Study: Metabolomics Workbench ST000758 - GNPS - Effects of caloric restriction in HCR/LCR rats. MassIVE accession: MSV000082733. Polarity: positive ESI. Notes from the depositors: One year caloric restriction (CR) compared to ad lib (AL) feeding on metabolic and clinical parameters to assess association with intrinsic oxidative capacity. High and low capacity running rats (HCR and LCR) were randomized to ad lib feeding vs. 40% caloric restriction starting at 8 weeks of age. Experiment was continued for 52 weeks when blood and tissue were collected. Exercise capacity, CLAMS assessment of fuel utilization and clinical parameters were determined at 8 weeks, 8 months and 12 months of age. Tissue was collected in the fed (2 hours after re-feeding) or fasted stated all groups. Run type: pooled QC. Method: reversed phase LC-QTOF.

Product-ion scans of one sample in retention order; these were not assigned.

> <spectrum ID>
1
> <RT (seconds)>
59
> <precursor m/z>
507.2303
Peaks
111.092;5.1
242.995;5.3
287.156;13.0
331.125;31.7
339.037;6.3
339.258;21.5
373.226;13.8
377.102;11.6
383.956;5.0
387.193;11.8
387.221;5.1
395.098;19.6
421.228;5.3
433.169;8.9
451.164;100.0
454.337;5.5
472.357;18.6
489.338;12.0

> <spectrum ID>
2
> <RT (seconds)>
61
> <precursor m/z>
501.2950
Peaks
59.062;9.4
102.129;3.2
107.084;1.7
119.085;8.2
189.052;1.5
189.076;2.2
280.178;2.7
329.265;2.9
360.261;1.0
360.274;2.0
371.291;3.1
415.217;4.3
440.958;10.0
441.125;21.9
483.266;8.8
484.369;4.7
501.300;100.0

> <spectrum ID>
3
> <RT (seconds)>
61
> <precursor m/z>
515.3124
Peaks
55.057;0.5
59.063;11.1
100.113;3.0
119.082;3.4
345.255;0.9
395.249;1.0
434.376;1.5
443.385;0.5
455.125;1.0
455.158;2.1
455.198;1.0
498.258;3.3
513.716;2.2
515.314;100.0

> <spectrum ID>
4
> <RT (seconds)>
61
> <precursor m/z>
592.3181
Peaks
88.078;0.7
88.113;21.9
133.088;1.3
157.105;2.9
294.265;8.0
295.223;4.0
495.394;5.2
505.232;5.2
512.415;16.2
532.353;7.2
575.299;5.6
575.399;7.4
592.310;100.0

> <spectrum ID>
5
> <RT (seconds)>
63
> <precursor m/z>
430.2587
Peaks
88.113;100.0
111.041;4.1
115.077;4.4
119.087;12.3
133.064;25.7
135.086;4.8
251.123;13.0
263.128;9.2
279.121;30.5
301.075;4.1
301.166;4.1
369.999;4.5
395.185;12.4
395.215;5.8
395.321;15.2
413.195;67.3
413.288;7.9
413.313;6.4

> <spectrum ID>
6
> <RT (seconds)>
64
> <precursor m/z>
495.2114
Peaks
104.109;1.9
124.998;2.9
184.074;36.0
185.076;8.1
435.150;2.7
435.185;2.1
477.311;3.9
495.213;100.0

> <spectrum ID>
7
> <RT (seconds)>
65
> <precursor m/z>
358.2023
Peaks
88.115;4.1
91.058;5.7
152.062;8.4
173.129;7.5
228.090;5.8
229.039;8.3
247.047;6.0
256.964;28.2
265.062;4.5
274.979;8.6
285.125;9.7
309.211;12.0
313.139;10.2
323.294;4.4
341.094;100.0
341.189;4.0
341.241;6.1
358.199;26.7

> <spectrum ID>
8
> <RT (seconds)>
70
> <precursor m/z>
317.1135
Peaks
71.086;2.5
96.089;2.6
98.977;4.1
135.116;2.8
136.932;6.6
152.152;3.6
154.936;3.7
196.952;10.8
204.182;2.5
246.232;13.7
254.255;7.6
256.964;49.7
264.235;10.1
274.975;17.3
282.252;31.1
299.260;6.1
300.261;36.1
317.114;100.0

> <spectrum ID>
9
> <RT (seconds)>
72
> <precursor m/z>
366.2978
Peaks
88.114;100.0
277.222;5.2
279.097;11.4
295.218;6.5
330.321;8.0
331.269;7.6
348.295;14.7
349.273;17.7
349.297;4.5

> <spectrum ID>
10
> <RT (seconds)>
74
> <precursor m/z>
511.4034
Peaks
89.059;6.4
133.100;7.8
253.191;7.2
261.227;14.6
397.207;9.0
398.205;31.7
422.363;9.3
430.379;4.7
440.357;23.8
440.372;52.3
457.367;4.8
458.368;51.0
476.378;100.0
494.362;15.1
494.388;69.5
511.404;70.3

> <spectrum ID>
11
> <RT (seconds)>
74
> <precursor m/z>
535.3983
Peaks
184.075;1.9
192.955;1.8
219.134;1.9
256.155;2.0
256.963;4.7
274.977;3.1
339.249;23.8
361.278;1.8
414.951;12.0
433.134;5.3
474.971;2.1
499.374;6.4
500.381;8.1
517.379;5.4
518.213;5.4
518.276;2.2
518.382;2.2
535.394;100.0

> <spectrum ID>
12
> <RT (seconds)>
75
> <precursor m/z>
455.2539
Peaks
59.063;41.2
119.085;12.5
137.132;2.3
157.119;2.4
366.313;9.2
391.345;5.7
401.346;11.6
419.355;11.8
437.338;9.1
455.255;100.0
